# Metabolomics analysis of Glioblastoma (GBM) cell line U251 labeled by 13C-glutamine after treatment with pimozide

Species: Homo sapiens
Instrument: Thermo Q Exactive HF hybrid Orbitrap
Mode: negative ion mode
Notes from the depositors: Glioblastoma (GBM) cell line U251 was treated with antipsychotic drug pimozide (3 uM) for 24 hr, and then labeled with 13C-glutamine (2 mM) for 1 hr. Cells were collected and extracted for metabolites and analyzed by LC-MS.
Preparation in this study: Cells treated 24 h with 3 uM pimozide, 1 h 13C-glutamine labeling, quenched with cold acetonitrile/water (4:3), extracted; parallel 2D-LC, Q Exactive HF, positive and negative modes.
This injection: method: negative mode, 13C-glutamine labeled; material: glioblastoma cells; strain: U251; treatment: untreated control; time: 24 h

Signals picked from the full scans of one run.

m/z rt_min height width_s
438.076 6.95 1.8e5 3
213.082 6.95 1.6e5 1
302.101 6.96 4.7e5 4
500.035 6.96 1.6e5 3
370.088 6.96 3.0e5 2
794.953 6.96 2.1e5 1
187.005 6.98 2.1e5 2
134.047 6.98 1.8e5 8
130.087 6.99 1.8e5 6
112.648 6.99 1.9e5 6
182.991 6.99 2.7e5 2
119.017 6.99 2.2e5 1
108.013 7.00 2.7e5 2
127.051 7.00 1.8e5 3
176.000 7.01 5.0e5 3
129.005 7.01 7.2e5 23
151.076 7.01 2.3e5 2
363.039 7.01 2.0e5 1
314.085 7.02 3.9e5 3
722.009 7.02 4.6e5 3
459.120 7.02 2.4e5 1
370.015 7.02 2.1e5 2
132.068 7.02 1.1e6 3
149.075 7.02 7.9e5 3
527.108 7.02 2.1e5 1
295.052 7.02 1.9e5 1
518.046 7.02 1.3e6 3
145.062 7.02 1.2e6 3
213.049 7.02 1.2e6 3
450.059 7.02 1.2e6 3
572.018 7.02 1.1e6 3
586.034 7.02 8.9e5 3
382.072 7.02 8.1e5 3
654.021 7.02 6.8e5 3
217.063 7.02 6.5e5 3
133.052 7.02 6.4e5 3
640.007 7.02 6.3e5 3
558.003 7.02 5.9e5 3
323.146 7.02 4.8e5 2
600.049 7.02 3.7e5 2
532.062 7.02 3.7e5 2
736.026 7.02 3.6e5 1
195.051 7.02 3.3e5 1
285.050 7.02 2.5e5 2
349.024 7.02 2.4e5 1
431.027 7.02 2.0e5 0
234.040 7.02 1.9e5 2
353.037 7.02 1.8e5 2
490.015 7.03 1.3e6 3
668.037 7.03 4.5e5 3
281.036 7.03 4.5e5 2
391.133 7.03 3.8e5 2
707.994 7.03 3.2e5 2
625.990 7.03 3.1e5 2
464.074 7.03 2.8e5 1
700.890 7.04 1.9e5 6
714.905 7.05 1.8e5 7
250.964 7.05 6.4e5 21
112.648 7.05 2.1e5 4
773.929 7.06 2.4e5 4
318.952 7.06 4.8e5 21
468.942 7.06 3.7e5 9
536.883 7.06 2.2e5 3
521.913 7.06 1.9e5 4
820.892 7.07 2.6e5 2
550.945 7.07 2.6e5 7
618.937 7.07 1.8e5 2
631.948 7.07 4.9e5 12
414.971 7.07 3.9e5 14
691.925 7.07 2.4e5 4
346.983 7.07 4.5e5 16
524.958 7.07 1.9e5 3
712.948 7.07 9.3e5 9
766.920 7.07 7.3e5 7
332.968 7.07 7.2e5 20
670.900 7.07 7.2e5 12
617.933 7.07 5.1e5 11
523.000 7.07 4.4e5 10
725.920 7.07 3.2e5 1
210.008 7.07 2.9e5 5
848.924 7.07 2.8e5 4
196.993 7.07 2.6e5 1
278.996 7.07 2.5e5 3
759.913 7.07 2.4e5 2
536.928 7.07 2.1e5 8
292.011 7.07 1.9e5 4
373.010 7.08 6.9e5 15
780.936 7.08 5.5e5 6
732.924 7.08 3.7e5 1
834.907 7.08 3.7e5 2
739.935 7.08 2.7e5 1
794.951 7.08 2.4e5 4
685.919 7.08 2.2e5 4
656.885 7.08 2.1e5 4
223.020 7.08 4.3e5 15
182.977 7.08 3.4e5 20
698.933 7.08 1.5e6 7
345.982 7.08 1.5e6 18
684.917 7.08 1.4e6 13
467.941 7.08 9.3e5 18
